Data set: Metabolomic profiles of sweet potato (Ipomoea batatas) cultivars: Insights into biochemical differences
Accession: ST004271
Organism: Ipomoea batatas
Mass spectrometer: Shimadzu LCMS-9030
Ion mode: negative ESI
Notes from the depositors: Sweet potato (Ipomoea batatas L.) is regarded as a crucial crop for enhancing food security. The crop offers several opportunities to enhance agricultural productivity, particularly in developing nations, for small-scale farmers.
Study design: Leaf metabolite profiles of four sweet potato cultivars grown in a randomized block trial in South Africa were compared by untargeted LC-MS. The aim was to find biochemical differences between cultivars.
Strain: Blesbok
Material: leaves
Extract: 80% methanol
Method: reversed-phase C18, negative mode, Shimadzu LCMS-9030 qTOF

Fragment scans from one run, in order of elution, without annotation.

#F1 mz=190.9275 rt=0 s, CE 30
102.9482/100
136.3524/45

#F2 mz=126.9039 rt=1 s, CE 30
126.9052/100

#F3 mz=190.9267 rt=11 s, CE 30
164.1365/100

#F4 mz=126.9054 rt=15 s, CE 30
126.9037/100

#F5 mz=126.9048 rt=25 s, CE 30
126.9039/100

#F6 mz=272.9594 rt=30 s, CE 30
114.9883/100
130.9834/35

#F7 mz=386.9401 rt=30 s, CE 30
114.9875/79
158.9778/100

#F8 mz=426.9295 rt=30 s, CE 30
200.9743/100
216.9691/69

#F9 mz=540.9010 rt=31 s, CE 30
114.9878/49
158.9776/100
244.9655/21
264.0137/9
272.9599/24

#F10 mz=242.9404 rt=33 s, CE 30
114.9882/100
130.9820/15

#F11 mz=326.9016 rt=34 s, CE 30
114.9883/100
130.9831/17
158.9783/20

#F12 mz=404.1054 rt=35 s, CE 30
404.1703/100

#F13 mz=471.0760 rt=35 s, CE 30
128.9597/27
161.0463/29
179.0565/28
341.1095/100

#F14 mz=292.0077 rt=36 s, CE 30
109.0291/7
111.0449/4
127.0390/4
173.0451/5
191.0211/5
191.0556/100

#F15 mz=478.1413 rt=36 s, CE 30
135.9208/100

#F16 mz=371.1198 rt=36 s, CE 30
127.0395/3
191.0559/100

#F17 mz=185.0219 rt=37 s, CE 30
110.9850/100

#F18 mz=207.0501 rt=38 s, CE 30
108.0210/53
109.0286/100
115.0014/54
129.0196/58

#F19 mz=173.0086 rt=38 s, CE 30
117.1052/100

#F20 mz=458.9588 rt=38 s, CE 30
111.0084/100
191.0208/49
191.0566/8

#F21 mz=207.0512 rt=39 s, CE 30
129.0184/100

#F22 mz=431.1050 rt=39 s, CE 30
191.0591/100

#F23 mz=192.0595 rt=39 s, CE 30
112.0117/100

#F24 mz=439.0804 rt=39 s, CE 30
111.0098/93
185.0211/100

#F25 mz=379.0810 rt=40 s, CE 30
110.9855/33
191.0566/26
217.0514/54
289.0740/100

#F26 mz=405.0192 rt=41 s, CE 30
111.0094/53
125.0089/100
167.0186/18
168.9989/37
196.9927/61
229.0611/18

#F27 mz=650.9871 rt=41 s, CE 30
111.0075/17
191.0199/100
458.9565/6

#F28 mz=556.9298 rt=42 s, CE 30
111.0080/36
191.0192/100
260.8886/9

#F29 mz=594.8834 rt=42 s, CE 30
111.0083/60
191.0200/100
392.9038/26

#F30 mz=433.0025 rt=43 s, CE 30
111.0087/100
191.0194/71
